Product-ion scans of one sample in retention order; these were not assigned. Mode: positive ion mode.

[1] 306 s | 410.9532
145.002 = 8; 169.001 = 6; 195.046 = 7; 226.917 = 8
227.094 = 7; 238.937 = 7; 253.048 = 7; 375.009 = 7
381.864 = 6; 410.953 = 100

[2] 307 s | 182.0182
124.049 = 13; 125.028 = 9; 138.024 = 18; 147.044 = 8
153.026 = 11; 153.087 = 14; 154.088 = 10; 164.006 = 11
164.053 = 8; 182.016 = 100

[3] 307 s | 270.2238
85.071 = 10; 148.963 = 7; 158.137 = 6; 211.066 = 11
227.037 = 5; 236.030 = 6; 237.035 = 7; 255.081 = 6
257.042 = 5; 270.225 = 100

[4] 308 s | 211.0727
86.067 = 14; 87.070 = 2; 98.028 = 3; 114.049 = 2
138.080 = 4; 153.007 = 3; 154.021 = 4; 155.096 = 3
183.089 = 5; 211.073 = 100

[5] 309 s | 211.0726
86.066 = 11; 98.027 = 6; 110.033 = 2; 114.059 = 2
138.079 = 5; 154.021 = 4; 155.102 = 3; 183.089 = 7
194.053 = 3; 211.072 = 100

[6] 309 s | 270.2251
85.074 = 24; 97.962 = 9; 114.054 = 6; 115.072 = 6
153.995 = 7; 197.064 = 6; 240.154 = 6; 246.032 = 6
257.966 = 9; 270.225 = 100

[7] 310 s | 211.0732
86.066 = 10; 98.027 = 3; 114.050 = 3; 115.051 = 1
138.079 = 3; 141.056 = 1; 153.015 = 2; 154.024 = 3
183.088 = 5; 211.073 = 100

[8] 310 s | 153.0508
108.967 = 7; 111.019 = 9; 121.040 = 9; 123.037 = 7
123.052 = 10; 124.053 = 10; 135.047 = 41; 136.031 = 9
139.030 = 9; 153.052 = 100

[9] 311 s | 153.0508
109.984 = 5; 110.047 = 5; 122.041 = 5; 123.052 = 33
128.006 = 7; 134.015 = 5; 134.984 = 5; 135.044 = 20
145.003 = 5; 153.050 = 100

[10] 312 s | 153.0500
118.975 = 5; 120.915 = 6; 122.041 = 6; 123.048 = 24
124.024 = 4; 124.053 = 10; 135.047 = 27; 136.044 = 6
138.026 = 4; 153.051 = 100

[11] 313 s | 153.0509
84.050 = 6; 85.046 = 5; 122.042 = 4; 123.049 = 40
124.021 = 5; 133.984 = 5; 134.004 = 4; 135.009 = 7
135.048 = 20; 153.052 = 100

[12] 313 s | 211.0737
86.066 = 13; 87.070 = 2; 98.025 = 3; 114.053 = 6
138.081 = 6; 154.022 = 11; 155.103 = 3; 183.087 = 2
184.084 = 2; 211.073 = 100

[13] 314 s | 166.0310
79.028 = 9; 95.024 = 10; 120.041 = 100; 124.045 = 14
125.944 = 28; 131.003 = 18; 135.048 = 17; 139.035 = 18
139.999 = 19; 161.954 = 15

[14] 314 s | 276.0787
84.050 = 20; 91.023 = 18; 110.034 = 9; 112.037 = 14
120.038 = 40; 175.025 = 16; 186.062 = 11; 231.076 = 13
259.058 = 63; 276.080 = 100

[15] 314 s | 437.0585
136.030 = 25; 203.036 = 100; 207.043 = 14; 208.048 = 5
235.033 = 5

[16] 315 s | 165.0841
95.030 = 21; 102.935 = 15; 103.017 = 17; 120.042 = 65
121.040 = 24; 121.995 = 21; 149.010 = 17; 154.007 = 15
161.956 = 15; 165.085 = 100

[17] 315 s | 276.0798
91.023 = 31; 112.038 = 16; 120.040 = 39; 146.011 = 13
175.028 = 33; 185.892 = 13; 187.048 = 20; 231.076 = 13
259.057 = 67; 276.081 = 100

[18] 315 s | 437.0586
119.008 = 4; 136.030 = 40; 203.036 = 100; 204.036 = 9
207.044 = 19

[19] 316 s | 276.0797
84.054 = 13; 86.067 = 11; 91.023 = 22; 120.043 = 10
168.033 = 11; 175.029 = 15; 259.061 = 82; 260.060 = 21
274.180 = 11; 276.080 = 100

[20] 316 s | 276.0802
91.024 = 33; 120.038 = 30; 175.030 = 13; 186.069 = 30
203.017 = 23; 259.060 = 79; 260.064 = 21; 261.002 = 11
274.188 = 15; 276.081 = 100

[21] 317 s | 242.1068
84.052 = 24; 112.036 = 9; 120.040 = 7; 125.028 = 9
141.057 = 10; 181.037 = 28; 197.101 = 15; 223.040 = 8
225.085 = 64; 242.109 = 100

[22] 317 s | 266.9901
110.030 = 7; 120.019 = 8; 129.055 = 7; 136.031 = 7
153.056 = 7; 196.085 = 7; 203.005 = 13; 243.863 = 10
257.011 = 8; 266.992 = 100

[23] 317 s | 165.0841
84.931 = 37; 95.029 = 32; 120.041 = 80; 122.046 = 17
130.998 = 33; 137.059 = 17; 139.040 = 23; 147.044 = 20
163.008 = 22; 165.085 = 100

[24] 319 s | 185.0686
74.949 = 11; 86.070 = 19; 121.992 = 13; 123.039 = 13
135.945 = 14; 140.060 = 37; 153.940 = 12; 157.080 = 17
163.007 = 16; 185.067 = 100

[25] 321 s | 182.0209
105.994 = 10; 112.060 = 7; 134.912 = 10; 146.010 = 15
153.049 = 8; 155.070 = 20; 163.015 = 7; 164.018 = 26
168.987 = 9; 182.023 = 100

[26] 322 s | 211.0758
86.068 = 14; 98.028 = 6; 114.052 = 3; 138.083 = 6
140.097 = 2; 154.023 = 3; 183.091 = 6; 188.066 = 2
195.061 = 2; 211.076 = 100

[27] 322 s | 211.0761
86.068 = 15; 93.018 = 3; 98.026 = 6; 114.053 = 4
126.042 = 3; 138.083 = 11; 154.023 = 7; 156.025 = 2
183.089 = 8; 211.076 = 100

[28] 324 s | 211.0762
84.051 = 2; 86.069 = 14; 98.024 = 4; 127.042 = 3
138.082 = 2; 154.019 = 3; 171.061 = 2; 183.090 = 4
209.068 = 3; 211.076 = 100

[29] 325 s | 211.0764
86.068 = 18; 87.070 = 2; 98.028 = 9; 99.031 = 2
138.085 = 4; 154.022 = 4; 155.105 = 4; 166.076 = 2
183.091 = 5; 211.077 = 100

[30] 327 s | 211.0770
86.069 = 14; 98.028 = 9; 110.027 = 2; 111.989 = 1
113.033 = 1; 114.054 = 5; 138.084 = 4; 154.024 = 5
183.086 = 3; 211.077 = 100

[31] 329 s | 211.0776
86.068 = 13; 98.028 = 2; 114.051 = 2; 138.087 = 3
153.016 = 2; 154.023 = 2; 155.026 = 4; 183.093 = 4
184.092 = 3; 211.077 = 100

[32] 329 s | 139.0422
92.989 = 3; 97.958 = 4; 107.028 = 5; 109.040 = 17
114.985 = 4; 116.932 = 3; 120.008 = 4; 120.989 = 4
121.035 = 23; 139.042 = 100

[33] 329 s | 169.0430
99.024 = 6; 114.968 = 12; 115.016 = 9; 130.023 = 8
135.968 = 13; 141.055 = 17; 150.010 = 7; 150.989 = 12
161.960 = 10; 169.043 = 100

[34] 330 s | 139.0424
82.037 = 3; 93.038 = 2; 99.069 = 2; 108.034 = 3
109.041 = 10; 111.018 = 2; 121.037 = 30; 122.041 = 3
129.065 = 4; 139.041 = 100

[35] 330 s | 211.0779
86.068 = 12; 87.069 = 2; 98.029 = 5; 114.054 = 2
138.085 = 4; 154.024 = 5; 155.102 = 4; 166.071 = 3
183.094 = 5; 211.077 = 100

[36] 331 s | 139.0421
78.998 = 3; 108.032 = 2; 109.040 = 11; 111.055 = 5
116.938 = 2; 121.036 = 23; 122.036 = 2; 139.042 = 100

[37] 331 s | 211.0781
86.068 = 18; 98.028 = 6; 114.057 = 9; 122.043 = 2
138.085 = 8; 154.021 = 6; 155.037 = 4; 183.094 = 8
184.092 = 2; 211.079 = 100

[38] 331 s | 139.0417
96.036 = 14; 108.027 = 3; 109.040 = 17; 121.038 = 23
122.041 = 6; 139.042 = 100

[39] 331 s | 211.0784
82.039 = 2; 86.068 = 16; 98.028 = 7; 114.055 = 6
138.083 = 2; 154.025 = 7; 155.106 = 9; 156.119 = 1
183.088 = 6; 211.078 = 100

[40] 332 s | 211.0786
86.068 = 10; 98.027 = 5; 99.030 = 1; 122.043 = 2
138.084 = 4; 154.028 = 5; 155.030 = 2; 183.092 = 5
190.035 = 2; 211.078 = 100

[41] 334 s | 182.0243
117.998 = 9; 122.051 = 11; 139.072 = 9; 140.026 = 9
153.093 = 19; 155.070 = 35; 156.017 = 19; 163.039 = 11
164.018 = 15; 182.025 = 100

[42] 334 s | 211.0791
86.068 = 11; 98.028 = 8; 127.047 = 3; 138.083 = 3
154.026 = 5; 155.039 = 2; 155.107 = 3; 180.013 = 3
183.092 = 6; 211.079 = 100

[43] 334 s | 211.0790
86.068 = 12; 98.027 = 3; 114.055 = 3; 138.086 = 2
140.105 = 2; 153.021 = 1; 154.025 = 2; 155.106 = 3
183.092 = 7; 211.080 = 100

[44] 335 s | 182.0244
86.070 = 11; 110.043 = 18; 111.021 = 10; 116.031 = 11
139.924 = 10; 140.909 = 12; 161.014 = 10; 163.064 = 14
164.020 = 13; 182.026 = 100

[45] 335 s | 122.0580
96.996 = 11; 103.021 = 8; 105.037 = 100; 122.055 = 18

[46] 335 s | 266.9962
82.027 = 7; 133.018 = 8; 175.011 = 8; 176.068 = 10
203.018 = 32; 206.029 = 8; 211.074 = 8; 214.981 = 9
251.143 = 8; 266.997 = 100

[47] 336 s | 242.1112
84.015 = 23; 84.053 = 20; 86.072 = 32; 141.060 = 43
152.096 = 19; 181.038 = 27; 197.066 = 23; 217.066 = 22
225.088 = 58; 242.112 = 100

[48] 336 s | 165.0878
120.042 = 78; 121.044 = 12; 124.049 = 10; 130.998 = 10
146.017 = 11; 147.049 = 11; 150.007 = 9; 156.904 = 9
159.098 = 10; 165.088 = 100

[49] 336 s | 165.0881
95.032 = 31; 103.021 = 16; 107.015 = 9; 120.044 = 100
121.055 = 9; 123.057 = 15; 131.004 = 18; 148.038 = 16
163.013 = 24; 165.089 = 98

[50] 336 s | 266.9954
102.936 = 12; 108.021 = 11; 128.067 = 15; 164.046 = 12
203.016 = 69; 221.034 = 13; 231.055 = 12; 249.085 = 13
261.016 = 22; 266.995 = 100

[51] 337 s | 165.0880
84.933 = 17; 95.031 = 18; 102.937 = 16; 107.011 = 10
120.046 = 66; 121.045 = 14; 123.051 = 15; 140.002 = 12
163.015 = 15; 165.090 = 100

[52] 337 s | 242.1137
85.010 = 13; 86.071 = 18; 120.045 = 20; 141.053 = 12
181.041 = 21; 193.073 = 27; 225.089 = 73; 229.031 = 12
238.847 = 12; 242.112 = 100

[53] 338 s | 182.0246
80.023 = 15; 98.950 = 12; 133.036 = 14; 139.051 = 12
140.028 = 14; 153.087 = 28; 155.071 = 17; 156.090 = 11
163.077 = 12; 182.026 = 100

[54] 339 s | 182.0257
110.041 = 13; 127.083 = 15; 151.042 = 8; 153.088 = 15
156.013 = 10; 159.920 = 8; 164.022 = 24; 166.976 = 9
169.002 = 25; 182.026 = 100

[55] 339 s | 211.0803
86.071 = 21; 98.029 = 8; 114.054 = 4; 127.053 = 2
138.087 = 9; 153.022 = 2; 154.014 = 3; 155.109 = 4
183.092 = 7; 211.081 = 100

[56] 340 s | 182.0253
86.071 = 13; 97.960 = 10; 110.035 = 10; 113.927 = 15
139.024 = 18; 153.090 = 34; 153.921 = 13; 155.076 = 21
164.022 = 32; 182.026 = 100

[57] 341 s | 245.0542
120.040 = 29; 151.045 = 11; 154.025 = 32; 172.047 = 10
181.043 = 39; 194.067 = 11; 222.040 = 12; 233.037 = 10
243.046 = 11; 245.057 = 100

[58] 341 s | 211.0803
86.069 = 11; 87.074 = 2; 98.030 = 4; 114.054 = 4
138.083 = 8; 154.026 = 6; 155.102 = 3; 167.104 = 3
183.095 = 8; 211.080 = 100

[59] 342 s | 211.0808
86.069 = 12; 87.072 = 3; 98.030 = 14; 114.057 = 3
138.089 = 2; 139.090 = 2; 154.030 = 5; 155.020 = 3
183.096 = 3; 211.080 = 100

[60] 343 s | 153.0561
84.019 = 6; 96.050 = 6; 110.011 = 6; 110.029 = 7
122.050 = 11; 124.068 = 9; 125.034 = 11; 135.049 = 12
138.036 = 14; 153.055 = 100

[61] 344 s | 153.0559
97.046 = 7; 108.048 = 7; 110.005 = 12; 110.024 = 8
119.934 = 6; 123.054 = 22; 125.030 = 7; 134.023 = 7
135.050 = 19; 153.056 = 100

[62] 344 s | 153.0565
91.027 = 5; 110.023 = 5; 120.032 = 6; 123.055 = 8
134.949 = 6; 134.993 = 5; 135.053 = 7; 135.941 = 6
148.914 = 5; 153.056 = 100

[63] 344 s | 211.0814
86.070 = 12; 98.030 = 4; 114.059 = 2; 138.085 = 7
145.008 = 2; 154.025 = 3; 165.093 = 2; 183.067 = 2
183.094 = 6; 211.082 = 100

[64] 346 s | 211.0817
86.071 = 16; 98.033 = 4; 114.062 = 3; 141.048 = 2
153.024 = 2; 154.027 = 4; 155.107 = 2; 169.047 = 2
183.096 = 5; 211.081 = 100

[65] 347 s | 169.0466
84.933 = 11; 98.033 = 14; 113.068 = 7; 126.054 = 11
137.925 = 11; 141.061 = 13; 158.048 = 8; 169.049 = 100

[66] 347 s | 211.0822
86.071 = 10; 98.030 = 4; 127.047 = 3; 138.089 = 7
153.044 = 2; 154.024 = 5; 154.095 = 3; 155.109 = 2
183.101 = 2; 211.083 = 100

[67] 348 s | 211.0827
86.071 = 11; 98.032 = 6; 114.051 = 2; 127.050 = 3
138.082 = 3; 154.025 = 8; 183.093 = 9; 194.064 = 2
197.071 = 2; 211.083 = 100

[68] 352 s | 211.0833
86.069 = 10; 98.029 = 4; 115.060 = 2; 138.087 = 5
154.029 = 8; 168.093 = 2; 183.067 = 2; 183.097 = 3
185.112 = 3; 211.083 = 100

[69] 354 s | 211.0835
86.071 = 12; 87.075 = 3; 98.031 = 7; 114.057 = 6
127.052 = 3; 138.085 = 6; 154.030 = 6; 155.033 = 3
183.098 = 7; 211.084 = 100

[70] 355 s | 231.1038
83.002 = 11; 86.070 = 100; 97.960 = 13; 131.021 = 12
147.991 = 11; 154.055 = 12; 172.051 = 12; 178.068 = 13
181.046 = 15; 231.104 = 16

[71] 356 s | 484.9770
116.041 = 2; 121.059 = 2; 210.941 = 3; 223.004 = 2
223.998 = 2; 260.931 = 2; 342.763 = 2; 357.974 = 2
389.033 = 2; 484.978 = 100

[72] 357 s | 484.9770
226.977 = 12; 229.042 = 11; 237.982 = 8; 240.031 = 8
269.035 = 9; 277.835 = 8; 319.019 = 10; 324.993 = 8
410.353 = 10; 484.978 = 100

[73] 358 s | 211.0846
86.071 = 15; 98.031 = 10; 113.002 = 2; 114.052 = 3
138.089 = 8; 139.089 = 3; 154.031 = 2; 154.052 = 2
183.098 = 5; 211.086 = 100

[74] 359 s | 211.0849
86.072 = 18; 98.030 = 4; 114.061 = 2; 132.056 = 2
138.088 = 6; 139.092 = 3; 154.029 = 7; 177.946 = 3
183.097 = 6; 211.085 = 100

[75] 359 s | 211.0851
86.072 = 20; 87.073 = 3; 96.052 = 2; 98.032 = 3
110.067 = 2; 138.089 = 3; 154.024 = 3; 155.110 = 4
183.094 = 2; 211.085 = 100

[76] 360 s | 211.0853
86.072 = 22; 98.027 = 2; 114.060 = 7; 126.044 = 2
138.090 = 4; 154.028 = 3; 171.074 = 2; 182.062 = 2
183.097 = 5; 211.084 = 100

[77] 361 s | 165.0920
84.935 = 25; 94.918 = 12; 95.035 = 21; 106.982 = 12
120.045 = 100; 125.949 = 19; 131.003 = 21; 139.084 = 15
161.959 = 15; 165.093 = 76

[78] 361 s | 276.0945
84.058 = 20; 91.029 = 39; 120.047 = 24; 148.986 = 14
175.045 = 16; 186.074 = 13; 259.075 = 69; 260.079 = 21
274.199 = 42; 276.092 = 100

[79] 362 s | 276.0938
84.055 = 41; 91.020 = 13; 112.047 = 12; 120.047 = 13
175.037 = 29; 203.029 = 10; 259.074 = 42; 260.072 = 9
274.200 = 18; 276.095 = 100

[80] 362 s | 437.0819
136.037 = 50; 203.047 = 100; 204.050 = 12; 207.056 = 16
366.064 = 8

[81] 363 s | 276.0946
91.028 = 15; 120.047 = 36; 130.028 = 21; 147.055 = 14
175.039 = 38; 231.085 = 15; 231.105 = 11; 259.073 = 67
260.072 = 12; 276.095 = 100

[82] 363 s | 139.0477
108.042 = 10; 109.044 = 14; 110.025 = 7; 121.042 = 42
139.047 = 100

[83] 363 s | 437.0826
136.039 = 21; 203.046 = 100; 204.052 = 5; 207.055 = 13
235.042 = 7

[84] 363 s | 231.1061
84.055 = 5; 86.072 = 100; 87.076 = 9; 110.065 = 5
114.102 = 6; 125.036 = 10; 127.030 = 6; 157.052 = 6
196.063 = 6; 231.108 = 24

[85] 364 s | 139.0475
78.999 = 8; 80.922 = 8; 108.040 = 13; 109.027 = 8
109.045 = 19; 110.056 = 11; 121.023 = 8; 121.042 = 40
122.064 = 11; 139.048 = 100

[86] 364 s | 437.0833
98.032 = 9; 136.038 = 45; 202.980 = 8; 203.046 = 100
204.047 = 9; 235.046 = 17; 244.019 = 12; 278.870 = 8
387.839 = 9; 400.085 = 8

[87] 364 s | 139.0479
94.038 = 5; 98.034 = 4; 109.040 = 8; 121.041 = 33
122.044 = 3; 139.049 = 100

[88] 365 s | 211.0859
86.071 = 11; 98.032 = 5; 114.059 = 5; 138.091 = 3
153.030 = 2; 154.032 = 6; 155.112 = 3; 183.098 = 7
194.085 = 3; 211.087 = 100

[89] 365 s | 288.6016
86.072 = 13; 110.039 = 47; 116.038 = 100; 169.048 = 12
175.058 = 24; 223.095 = 40; 251.073 = 24; 252.086 = 19
261.038 = 13; 270.117 = 12

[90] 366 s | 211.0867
86.072 = 13; 98.034 = 5; 114.061 = 2; 138.091 = 5
139.086 = 3; 154.032 = 10; 155.034 = 2; 155.110 = 3
183.100 = 11; 211.087 = 100

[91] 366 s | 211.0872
86.071 = 18; 98.034 = 5; 114.060 = 3; 127.053 = 1
136.093 = 1; 154.034 = 2; 183.095 = 8; 184.107 = 2
194.067 = 5; 211.087 = 100

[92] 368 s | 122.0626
97.981 = 12; 103.024 = 14; 105.013 = 10; 105.042 = 100
106.044 = 9; 122.062 = 19

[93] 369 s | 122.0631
78.994 = 9; 79.034 = 5; 96.967 = 5; 97.991 = 8
105.042 = 100; 106.046 = 8; 122.063 = 20

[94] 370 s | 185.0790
86.072 = 12; 94.920 = 10; 114.058 = 13; 117.949 = 11
126.934 = 17; 133.988 = 11; 143.996 = 9; 148.926 = 9
152.031 = 10; 185.079 = 100

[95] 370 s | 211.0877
86.073 = 16; 98.033 = 7; 98.993 = 2; 114.060 = 5
125.945 = 1; 138.089 = 3; 154.030 = 5; 183.098 = 11
184.098 = 2; 211.087 = 100

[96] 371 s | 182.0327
80.025 = 6; 110.041 = 7; 123.066 = 8; 138.044 = 6
153.099 = 12; 164.026 = 8; 165.029 = 9; 169.016 = 9
171.020 = 8; 182.034 = 100

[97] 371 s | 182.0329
114.021 = 7; 127.086 = 6; 140.031 = 10; 152.057 = 6
153.096 = 14; 163.024 = 6; 164.028 = 16; 169.010 = 7
179.947 = 6; 182.032 = 100

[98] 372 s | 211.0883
86.071 = 16; 87.074 = 2; 115.056 = 3; 135.056 = 2
138.093 = 8; 154.033 = 8; 155.114 = 4; 183.100 = 3
194.067 = 3; 211.087 = 100

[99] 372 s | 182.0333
97.051 = 6; 109.046 = 13; 122.045 = 10; 138.032 = 20
139.021 = 6; 140.035 = 10; 148.976 = 6; 155.078 = 8
164.030 = 43; 182.032 = 100

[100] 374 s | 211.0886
86.072 = 13; 98.033 = 6; 99.018 = 2; 114.060 = 2
138.093 = 6; 154.034 = 6; 155.118 = 3; 183.104 = 4
185.030 = 1; 211.089 = 100

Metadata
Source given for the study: Escherichia coli
MS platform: maXis 4G
Preparation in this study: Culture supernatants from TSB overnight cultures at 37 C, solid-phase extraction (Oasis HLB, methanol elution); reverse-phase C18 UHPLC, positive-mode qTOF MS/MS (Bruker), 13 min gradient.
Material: culture supernatant
Extract: solid-phase extraction, methanol eluate
Medium: tryptic soy broth
Data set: AMG Bloom Attack
